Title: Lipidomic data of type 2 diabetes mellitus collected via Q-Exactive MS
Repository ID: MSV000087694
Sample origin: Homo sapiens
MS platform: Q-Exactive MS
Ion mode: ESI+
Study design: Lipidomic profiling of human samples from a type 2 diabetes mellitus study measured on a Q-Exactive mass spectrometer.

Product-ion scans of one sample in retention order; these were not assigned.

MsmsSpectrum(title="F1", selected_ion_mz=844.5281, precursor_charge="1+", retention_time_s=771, peakList=[(71.0736,17),(86.0970,100),(92.0175,9),(92.0238,28),(162.9557,56),(184.0736,67),(264.2673,5),(785.4527,52),(786.4532,5),(844.5239,99)])

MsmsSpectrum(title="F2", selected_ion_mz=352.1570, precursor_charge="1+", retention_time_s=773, peakList=[(83.0610,13),(123.0241,24),(138.0713,14),(150.0713,13),(191.0978,16),(212.0866,17),(253.1127,13),(281.1328,20),(324.1507,100),(352.1574,20)])

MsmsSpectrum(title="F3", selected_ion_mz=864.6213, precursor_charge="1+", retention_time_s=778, peakList=[(60.0815,4),(86.0970,17),(92.0224,2),(124.9998,8),(184.0732,100),(806.5685,17),(807.5652,2)])

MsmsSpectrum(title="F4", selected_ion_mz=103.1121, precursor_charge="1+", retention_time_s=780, peakList=[(53.0031,44),(55.0186,5),(58.0659,17),(59.0499,6),(60.0452,11),(60.0532,7),(61.0292,100),(67.9900,5),(72.0815,5),(74.0971,29)])

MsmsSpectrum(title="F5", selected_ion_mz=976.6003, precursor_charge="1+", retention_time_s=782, peakList=[(86.0969,17),(124.9999,10),(184.0731,100),(782.5681,27),(783.5688,4)])

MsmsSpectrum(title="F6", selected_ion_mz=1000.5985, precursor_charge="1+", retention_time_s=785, peakList=[(86.0969,18),(124.9999,11),(184.0731,100),(806.5683,30),(807.5714,6)])

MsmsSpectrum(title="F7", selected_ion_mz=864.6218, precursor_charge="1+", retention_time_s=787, peakList=[(60.0816,3),(86.0970,15),(92.0227,2),(124.9999,9),(184.0733,100),(806.5700,16),(807.5736,3)])

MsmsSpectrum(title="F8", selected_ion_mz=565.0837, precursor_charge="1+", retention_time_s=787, peakList=[(89.0602,9),(92.0197,5),(116.9682,61),(118.9840,5),(133.0862,4),(195.0360,100),(268.9504,7),(310.9989,6),(329.0073,11),(371.0541,69)])

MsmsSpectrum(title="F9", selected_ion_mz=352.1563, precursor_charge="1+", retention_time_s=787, peakList=[(83.0609,12),(109.0451,13),(123.0241,22),(138.0715,13),(150.0718,12),(179.0984,13),(212.0875,16),(281.1331,18),(324.1509,100),(352.1564,15)])

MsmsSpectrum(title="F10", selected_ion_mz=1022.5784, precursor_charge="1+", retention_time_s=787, peakList=[(86.0970,26),(92.0236,4),(92.0626,4),(146.9818,36),(184.0734,21),(645.4849,41),(646.4920,7),(769.4750,12),(828.5513,100),(829.5545,20)])

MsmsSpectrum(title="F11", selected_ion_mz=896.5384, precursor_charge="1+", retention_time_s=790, peakList=[(71.0737,3),(86.0970,23),(125.0004,9),(146.9816,20),(184.0733,100),(645.4846,21),(646.4880,6),(703.5728,18),(828.5488,28),(829.5474,6)])

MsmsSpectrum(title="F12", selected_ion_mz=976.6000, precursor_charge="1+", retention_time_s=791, peakList=[(86.0970,16),(116.9683,3),(124.9999,8),(184.0733,100),(185.0769,2),(195.0361,4),(782.5687,27),(783.5713,5)])

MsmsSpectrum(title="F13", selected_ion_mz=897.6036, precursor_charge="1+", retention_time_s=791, peakList=[(86.0969,14),(124.9998,7),(184.0731,100),(703.5739,15),(704.5778,2)])

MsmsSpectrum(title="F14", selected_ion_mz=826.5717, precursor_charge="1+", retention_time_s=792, peakList=[(60.0816,3),(86.0969,19),(102.0554,2),(124.9999,10),(184.0731,100),(185.0768,2),(826.5719,13)])

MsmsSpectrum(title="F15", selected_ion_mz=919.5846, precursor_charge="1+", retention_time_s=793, peakList=[(71.0736,3),(86.0970,28),(92.0199,8),(146.9817,26),(542.4907,76),(543.4965,10),(666.4823,27),(667.4824,2),(725.5561,100),(726.5621,13)])

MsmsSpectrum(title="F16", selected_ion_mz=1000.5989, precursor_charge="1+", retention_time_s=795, peakList=[(86.0969,17),(124.9999,11),(184.0732,100),(806.5684,31),(807.5720,7)])

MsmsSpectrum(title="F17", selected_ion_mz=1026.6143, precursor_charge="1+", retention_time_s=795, peakList=[(86.0969,17),(124.9998,12),(184.0731,100),(832.5830,30),(833.5867,7)])

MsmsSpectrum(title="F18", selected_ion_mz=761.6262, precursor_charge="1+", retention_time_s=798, peakList=[(60.0814,3),(86.0970,15),(92.0232,4),(124.9998,7),(184.0733,100),(185.0763,3),(703.5745,10),(704.5771,3)])

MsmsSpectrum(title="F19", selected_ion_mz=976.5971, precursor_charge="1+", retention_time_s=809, peakList=[(86.0969,18),(124.9999,11),(184.0732,100),(782.5686,28),(783.5719,7)])

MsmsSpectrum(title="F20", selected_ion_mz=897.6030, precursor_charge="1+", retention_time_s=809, peakList=[(86.0970,13),(124.9999,8),(184.0732,100),(703.5744,14),(704.5777,2)])

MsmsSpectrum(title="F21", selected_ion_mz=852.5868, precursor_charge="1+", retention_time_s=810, peakList=[(60.0816,2),(86.0969,17),(124.9998,11),(184.0732,100),(185.0769,2),(852.5876,12)])

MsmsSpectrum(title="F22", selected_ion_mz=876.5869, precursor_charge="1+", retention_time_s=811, peakList=[(86.0970,20),(125.0000,12),(184.0733,100),(876.5867,15)])

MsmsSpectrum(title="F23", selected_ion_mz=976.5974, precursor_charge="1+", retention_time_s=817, peakList=[(86.0969,16),(124.9998,10),(184.0731,100),(782.5683,26),(783.5712,5)])

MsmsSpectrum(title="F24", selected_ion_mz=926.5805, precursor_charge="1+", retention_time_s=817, peakList=[(86.0970,14),(124.9999,7),(184.0732,100),(732.5530,24),(733.5550,5)])

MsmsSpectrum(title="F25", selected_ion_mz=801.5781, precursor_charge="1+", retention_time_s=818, peakList=[(60.0815,3),(71.0863,3),(86.0969,23),(124.9997,12),(184.0731,100),(185.0771,7),(478.3282,3),(526.3281,4),(585.5217,3),(801.5679,7)])

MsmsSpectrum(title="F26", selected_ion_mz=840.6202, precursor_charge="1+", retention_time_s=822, peakList=[(60.0816,3),(86.0970,16),(124.9999,8),(184.0732,100),(782.5685,14),(783.5726,2)])

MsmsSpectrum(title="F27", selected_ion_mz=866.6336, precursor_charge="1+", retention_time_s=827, peakList=[(60.0816,3),(86.0970,18),(124.9999,8),(184.0732,100),(651.5338,3),(808.5843,18),(809.5889,3)])

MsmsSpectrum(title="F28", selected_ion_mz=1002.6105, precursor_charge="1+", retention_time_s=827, peakList=[(71.0736,2),(86.0970,20),(98.9844,3),(124.9998,11),(184.0732,100),(808.5843,29),(809.5877,6)])

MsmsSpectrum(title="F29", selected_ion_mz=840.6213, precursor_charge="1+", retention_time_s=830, peakList=[(60.0816,3),(86.0970,16),(124.9999,9),(184.0732,100),(782.5687,14),(783.5746,3)])

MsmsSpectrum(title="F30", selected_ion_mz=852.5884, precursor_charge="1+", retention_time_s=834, peakList=[(60.0816,4),(86.0970,18),(102.0553,4),(124.9999,11),(184.0732,100),(185.0765,2),(652.5382,3),(852.5870,14)])

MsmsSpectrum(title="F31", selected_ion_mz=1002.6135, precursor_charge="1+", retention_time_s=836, peakList=[(86.0970,17),(124.9999,10),(184.0732,100),(808.5844,27),(809.5878,5)])

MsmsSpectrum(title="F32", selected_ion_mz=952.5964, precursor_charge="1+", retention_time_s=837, peakList=[(86.0970,15),(124.9999,9),(184.0732,100),(758.5684,25),(759.5717,5)])

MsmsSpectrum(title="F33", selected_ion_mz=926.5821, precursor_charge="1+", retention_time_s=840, peakList=[(86.0971,14),(92.0224,6),(124.9995,8),(184.0733,100),(185.0763,2),(732.5516,23),(733.5506,4)])

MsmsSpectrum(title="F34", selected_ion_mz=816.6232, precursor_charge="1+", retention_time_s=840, peakList=[(60.0816,3),(86.0969,15),(124.9998,8),(184.0732,100),(758.5680,15),(759.5726,3)])

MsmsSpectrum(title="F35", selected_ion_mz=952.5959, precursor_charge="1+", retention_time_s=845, peakList=[(86.0969,15),(124.9998,11),(184.0731,100),(185.0768,2),(758.5686,27),(759.5718,5)])

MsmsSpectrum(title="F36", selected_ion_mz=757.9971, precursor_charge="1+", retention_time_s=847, peakList=[(60.0815,3),(86.0969,16),(124.9998,9),(184.0731,100)])

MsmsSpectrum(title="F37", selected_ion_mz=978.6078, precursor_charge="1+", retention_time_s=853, peakList=[(86.0969,16),(124.9998,9),(184.0731,100),(784.5839,27),(785.5871,5)])

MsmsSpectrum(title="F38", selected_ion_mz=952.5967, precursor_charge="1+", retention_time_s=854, peakList=[(86.0969,16),(124.9998,10),(184.0730,100),(758.5683,27),(759.5708,5)])

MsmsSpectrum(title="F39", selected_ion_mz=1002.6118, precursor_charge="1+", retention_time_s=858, peakList=[(86.0970,18),(124.9999,10),(184.0732,100),(808.5844,28),(809.5875,5)])

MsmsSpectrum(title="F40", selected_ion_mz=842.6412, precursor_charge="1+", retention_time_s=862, peakList=[(60.0815,3),(86.0969,17),(124.9998,8),(184.0732,100),(185.0768,2),(627.5302,2),(784.5859,13),(785.5847,3)])

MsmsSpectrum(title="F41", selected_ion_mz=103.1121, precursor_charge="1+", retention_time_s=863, peakList=[(53.0030,36),(53.9983,3),(58.0659,8),(59.0499,9),(60.0452,15),(60.0533,3),(61.0292,100),(74.0970,8),(84.0812,4),(92.0200,4)])

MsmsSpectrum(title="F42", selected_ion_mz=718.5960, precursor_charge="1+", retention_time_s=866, peakList=[(60.0815,3),(81.0704,2),(86.0969,17),(95.0859,2),(104.1072,2),(124.9998,10),(184.0730,100),(185.0766,7),(576.5064,7),(577.5094,3)])

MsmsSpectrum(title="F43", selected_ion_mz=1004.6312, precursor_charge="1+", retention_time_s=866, peakList=[(86.0970,18),(124.9998,10),(184.0732,100),(185.0768,2),(810.5996,29),(811.6028,6)])

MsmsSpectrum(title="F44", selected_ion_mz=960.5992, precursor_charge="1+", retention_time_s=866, peakList=[(86.0970,15),(124.9999,10),(184.0732,100),(766.5738,29),(767.5759,4)])

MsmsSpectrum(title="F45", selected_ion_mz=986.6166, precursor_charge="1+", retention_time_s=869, peakList=[(86.0970,21),(92.0205,7),(98.9846,6),(124.9999,11),(184.0732,100),(792.5886,32),(793.5916,6)])

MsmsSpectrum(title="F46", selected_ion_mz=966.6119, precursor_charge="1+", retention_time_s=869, peakList=[(86.0969,17),(124.9998,9),(184.0732,100),(185.0768,5),(186.0775,3),(264.2685,3),(771.5966,3),(772.5838,23),(773.5839,4)])

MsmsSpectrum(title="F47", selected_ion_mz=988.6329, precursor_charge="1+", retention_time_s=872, peakList=[(86.0969,16),(124.9998,10),(184.0731,100),(185.0768,2),(794.6045,28),(795.6075,5)])

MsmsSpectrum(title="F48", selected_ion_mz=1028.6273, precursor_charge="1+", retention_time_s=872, peakList=[(86.0969,18),(124.9998,11),(184.0731,100),(834.5996,31),(835.6028,6)])

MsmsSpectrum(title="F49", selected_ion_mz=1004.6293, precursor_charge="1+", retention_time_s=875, peakList=[(86.0969,17),(124.9998,10),(184.0730,100),(185.0764,2),(810.5992,31),(811.6028,6)])

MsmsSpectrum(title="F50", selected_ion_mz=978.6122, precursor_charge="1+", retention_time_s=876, peakList=[(86.0969,18),(124.9999,9),(184.0732,100),(784.5839,28),(785.5897,6)])

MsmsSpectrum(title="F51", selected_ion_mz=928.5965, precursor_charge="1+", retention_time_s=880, peakList=[(86.0969,15),(124.9998,8),(184.0731,100),(734.5683,24),(735.5711,4)])

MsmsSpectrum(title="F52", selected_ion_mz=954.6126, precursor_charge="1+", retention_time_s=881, peakList=[(86.0969,15),(124.9997,8),(184.0730,100),(760.5835,25),(761.5870,4)])

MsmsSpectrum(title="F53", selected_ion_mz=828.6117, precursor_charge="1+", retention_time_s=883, peakList=[(60.0814,3),(86.0969,17),(124.9998,11),(184.0732,100),(185.0769,2),(828.6105,10)])

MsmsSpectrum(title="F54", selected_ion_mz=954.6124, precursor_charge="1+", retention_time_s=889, peakList=[(86.0970,14),(92.0183,2),(92.0246,2),(124.9998,9),(184.0732,100),(185.0769,2),(760.5834,27),(761.5856,4)])

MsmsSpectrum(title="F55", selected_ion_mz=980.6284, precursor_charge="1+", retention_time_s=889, peakList=[(86.0969,15),(124.9998,10),(184.0731,100),(185.0767,2),(786.5997,27),(787.6028,6)])

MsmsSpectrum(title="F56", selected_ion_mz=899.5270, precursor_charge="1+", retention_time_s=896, peakList=[(116.9681,93),(134.9785,8),(152.9889,4),(184.0727,3),(195.0360,100),(237.0826,85),(238.0857,3)])

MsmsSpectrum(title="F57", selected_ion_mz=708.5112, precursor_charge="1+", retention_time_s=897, peakList=[(327.0774,29),(383.1403,51),(439.2029,53),(495.2654,100),(496.2695,13),(551.3281,41),(607.3904,30),(663.4530,79),(664.4565,17),(708.5101,16)])

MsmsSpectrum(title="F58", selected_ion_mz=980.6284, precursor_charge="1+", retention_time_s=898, peakList=[(86.0969,16),(124.9998,10),(184.0731,100),(786.5994,28),(787.6021,5)])

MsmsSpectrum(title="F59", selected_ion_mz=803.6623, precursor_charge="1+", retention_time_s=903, peakList=[(60.0815,4),(86.0969,17),(124.9998,10),(184.0731,100),(185.0766,6),(385.2724,3),(803.6572,3)])

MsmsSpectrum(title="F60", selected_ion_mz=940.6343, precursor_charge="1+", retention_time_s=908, peakList=[(86.0969,15),(124.9998,9),(184.0731,100),(185.0765,2),(746.6050,23),(747.6087,4)])

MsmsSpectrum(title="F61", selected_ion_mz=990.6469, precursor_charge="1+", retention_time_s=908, peakList=[(86.0969,16),(124.9998,10),(184.0731,100),(796.6205,27),(797.6246,5)])

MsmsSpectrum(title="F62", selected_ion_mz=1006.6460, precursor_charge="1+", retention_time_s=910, peakList=[(86.0969,16),(124.9999,10),(184.0732,100),(812.6151,29),(813.6187,5)])

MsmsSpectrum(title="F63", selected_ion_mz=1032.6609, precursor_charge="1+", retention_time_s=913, peakList=[(86.0970,17),(124.9998,11),(184.0731,100),(838.6306,33),(839.6348,6)])

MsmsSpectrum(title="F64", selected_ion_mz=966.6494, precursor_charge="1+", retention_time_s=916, peakList=[(86.0970,15),(124.9999,9),(184.0732,100),(185.0770,3),(772.6205,25),(773.6247,5)])

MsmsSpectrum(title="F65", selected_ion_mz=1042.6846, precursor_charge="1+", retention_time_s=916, peakList=[(86.0970,18),(124.9999,11),(184.0732,100),(185.0769,2),(596.5633,5),(848.6517,30),(849.6534,8)])

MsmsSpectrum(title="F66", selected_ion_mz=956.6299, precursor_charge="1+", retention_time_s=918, peakList=[(86.0970,15),(124.9998,8),(184.0732,100),(185.0766,2),(762.5997,27),(763.6036,5)])

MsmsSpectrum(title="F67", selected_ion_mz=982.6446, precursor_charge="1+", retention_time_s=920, peakList=[(86.0969,16),(124.9998,9),(184.0731,100),(788.6153,26),(789.6180,5)])

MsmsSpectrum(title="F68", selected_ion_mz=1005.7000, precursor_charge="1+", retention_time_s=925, peakList=[(86.0970,15),(124.9998,9),(184.0732,100),(811.6677,17),(812.6703,3)])

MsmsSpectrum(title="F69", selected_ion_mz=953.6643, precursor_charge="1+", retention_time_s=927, peakList=[(86.0969,16),(92.0243,2),(124.9997,8),(184.0732,100),(185.0767,2),(759.6397,14),(760.6143,3)])

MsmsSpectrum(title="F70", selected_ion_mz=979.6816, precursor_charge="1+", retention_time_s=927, peakList=[(86.0970,15),(124.9998,9),(184.0731,100),(785.6522,16),(786.6574,3)])

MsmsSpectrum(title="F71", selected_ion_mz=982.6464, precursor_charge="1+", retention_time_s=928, peakList=[(86.0970,16),(124.9998,9),(184.0732,100),(185.0767,5),(787.6626,2),(788.6153,23),(789.6198,5)])

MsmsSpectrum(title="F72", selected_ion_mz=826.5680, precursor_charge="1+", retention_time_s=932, peakList=[(60.0815,4),(86.0969,19),(87.1001,3),(116.9681,58),(124.9998,10),(184.0732,100),(185.0767,12),(195.0360,74),(334.2510,3),(632.5373,13)])

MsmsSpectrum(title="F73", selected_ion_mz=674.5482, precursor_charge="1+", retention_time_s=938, peakList=[(60.0452,22),(78.0111,8),(280.2628,12),(316.2394,10),(334.2502,26),(358.2502,12),(376.2609,100),(377.2645,9),(394.2715,12),(656.5348,7)])

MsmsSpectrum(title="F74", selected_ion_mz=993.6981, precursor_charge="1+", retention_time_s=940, peakList=[(86.0969,14),(124.9998,8),(184.0731,100),(799.6666,18),(800.6679,3)])

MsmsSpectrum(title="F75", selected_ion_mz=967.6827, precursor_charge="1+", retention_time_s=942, peakList=[(86.0970,14),(124.9998,9),(184.0732,100),(773.6518,16),(774.6478,4)])

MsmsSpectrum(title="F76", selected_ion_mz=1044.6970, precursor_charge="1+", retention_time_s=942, peakList=[(86.0970,16),(124.9999,10),(184.0732,100),(850.6671,32),(851.6707,7)])

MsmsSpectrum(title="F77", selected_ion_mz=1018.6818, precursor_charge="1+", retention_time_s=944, peakList=[(86.0969,17),(124.9998,11),(184.0732,100),(824.6517,31),(825.6550,6)])

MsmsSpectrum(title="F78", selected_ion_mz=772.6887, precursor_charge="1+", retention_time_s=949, peakList=[(86.0969,6),(116.9682,12),(124.9997,3),(184.0732,40),(195.0359,16),(237.0826,12),(284.3313,4),(536.6123,100),(537.6155,15)])

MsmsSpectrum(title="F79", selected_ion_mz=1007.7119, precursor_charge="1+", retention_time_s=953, peakList=[(86.0970,14),(124.9999,9),(184.0732,100),(813.6835,16),(814.6872,4)])

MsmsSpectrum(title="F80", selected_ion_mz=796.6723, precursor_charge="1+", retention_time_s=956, peakList=[(60.0816,6),(86.0970,21),(125.0000,12),(184.0732,100),(250.2525,5),(262.2526,55),(264.2675,5),(616.6017,9),(778.6553,8),(796.6681,6)])

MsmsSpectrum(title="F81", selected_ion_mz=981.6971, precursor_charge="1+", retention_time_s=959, peakList=[(86.0969,15),(124.9998,9),(184.0731,100),(185.0766,2),(787.6677,16),(788.6705,4)])

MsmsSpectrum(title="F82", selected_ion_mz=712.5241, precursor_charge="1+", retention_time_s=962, peakList=[(71.0862,2),(81.0705,2),(92.0237,3),(95.0861,3),(378.2606,7),(395.2583,2),(396.2610,2),(676.5473,53),(677.5503,9),(712.5245,100)])

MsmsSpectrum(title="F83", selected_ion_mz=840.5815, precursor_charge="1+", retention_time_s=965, peakList=[(86.0969,9),(116.9681,82),(124.9999,5),(134.9785,4),(184.0732,50),(195.0359,100),(316.2397,4),(348.2657,5),(646.5530,29),(647.5562,5)])

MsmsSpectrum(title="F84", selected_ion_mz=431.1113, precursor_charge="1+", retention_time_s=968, peakList=[(92.0243,2),(116.9682,93),(134.9787,7),(152.9890,4),(165.0913,7),(195.0360,100),(237.0827,72)])

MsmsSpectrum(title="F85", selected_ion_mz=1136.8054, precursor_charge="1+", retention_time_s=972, peakList=[(82.0656,6),(252.2680,10),(264.2679,100),(265.2712,8),(282.2788,12),(632.6330,38),(633.6360,5),(956.7328,4),(1118.7881,16),(1119.7914,5)])

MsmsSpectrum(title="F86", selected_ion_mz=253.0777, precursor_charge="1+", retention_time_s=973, peakList=[(59.0612,82),(92.0203,18),(108.9268,100),(116.9682,72),(126.9372,15),(132.9629,28),(150.9558,11),(168.9838,69),(193.0026,10),(195.0362,29)])

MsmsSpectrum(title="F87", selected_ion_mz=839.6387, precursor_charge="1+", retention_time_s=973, peakList=[(60.0814,4),(86.0970,33),(116.9681,7),(124.9999,12),(162.9554,15),(184.0732,100),(185.0766,3),(195.0357,8),(780.5648,10),(839.6389,28)])

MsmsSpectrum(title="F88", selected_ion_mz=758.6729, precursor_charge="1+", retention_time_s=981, peakList=[(57.0707,2),(71.0862,2),(86.0969,4),(124.9998,2),(184.0731,25),(339.2890,4),(564.6436,100),(565.6470,15)])

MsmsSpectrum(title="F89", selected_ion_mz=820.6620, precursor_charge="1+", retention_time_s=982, peakList=[(60.0815,2),(81.0705,1),(86.0971,7),(87.1003,1),(92.0241,1),(124.9998,4),(184.0732,34),(185.0770,6),(186.0777,4),(820.6628,100)])

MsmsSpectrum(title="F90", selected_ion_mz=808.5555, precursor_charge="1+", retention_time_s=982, peakList=[(116.9681,76),(134.9785,3),(152.9890,2),(195.0359,100),(196.0395,2),(280.2628,3),(316.2399,14),(334.2505,7),(614.5266,20),(615.5295,3)])

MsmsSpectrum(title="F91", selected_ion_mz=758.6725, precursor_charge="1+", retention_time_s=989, peakList=[(57.0707,3),(71.0861,2),(86.0969,6),(124.9997,3),(184.0732,29),(564.6436,100),(565.6470,14)])

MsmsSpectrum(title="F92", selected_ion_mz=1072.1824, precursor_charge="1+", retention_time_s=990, peakList=[(184.0732,10),(564.6436,100),(565.6473,15),(878.6993,4)])

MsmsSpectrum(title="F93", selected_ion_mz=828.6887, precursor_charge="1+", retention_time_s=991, peakList=[(86.0970,18),(116.9681,5),(124.9998,9),(184.0732,100),(195.0364,6),(252.2681,6),(264.2683,32),(591.6624,9),(648.6284,5),(828.6893,6)])

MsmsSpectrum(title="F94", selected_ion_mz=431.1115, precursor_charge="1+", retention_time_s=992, peakList=[(92.0230,4),(116.9681,100),(134.9788,9),(152.9890,4),(165.0911,4),(195.0360,96),(237.0826,77)])

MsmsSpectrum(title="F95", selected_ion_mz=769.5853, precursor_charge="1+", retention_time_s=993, peakList=[(70.0658,3),(84.0813,3),(128.0706,100),(141.0657,13),(184.0731,7),(299.2135,5),(471.2980,63),(472.3017,6),(489.3086,9),(769.5797,6)])

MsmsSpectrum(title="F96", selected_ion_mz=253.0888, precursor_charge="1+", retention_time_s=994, peakList=[(59.0612,100),(92.0201,5),(108.9268,59),(116.9682,55),(126.9373,9),(132.9629,15),(150.9557,5),(168.9839,42),(195.0360,44),(211.0306,5)])

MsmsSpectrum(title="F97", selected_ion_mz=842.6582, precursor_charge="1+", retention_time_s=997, peakList=[(60.0815,3),(86.0969,11),(116.9681,66),(124.9998,6),(134.9788,2),(184.0731,64),(185.0765,3),(195.0358,100),(196.0395,2),(278.2834,3)])

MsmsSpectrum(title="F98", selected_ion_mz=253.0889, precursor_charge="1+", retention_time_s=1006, peakList=[(59.0612,100),(108.9268,60),(116.9682,51),(126.9374,10),(132.9631,14),(150.9559,5),(168.9839,41),(193.0028,4),(195.0361,44),(211.0309,6)])

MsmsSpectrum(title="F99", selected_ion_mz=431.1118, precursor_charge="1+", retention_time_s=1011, peakList=[(116.9681,92),(134.9783,9),(152.9888,4),(195.0360,100),(237.0826,86),(238.0863,4)])

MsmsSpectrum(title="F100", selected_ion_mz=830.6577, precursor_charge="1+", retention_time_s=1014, peakList=[(86.0970,9),(116.9681,67),(124.9999,5),(184.0732,54),(195.0359,100),(196.0393,3),(237.0826,4),(592.6750,5),(593.6782,26),(594.6818,8)])
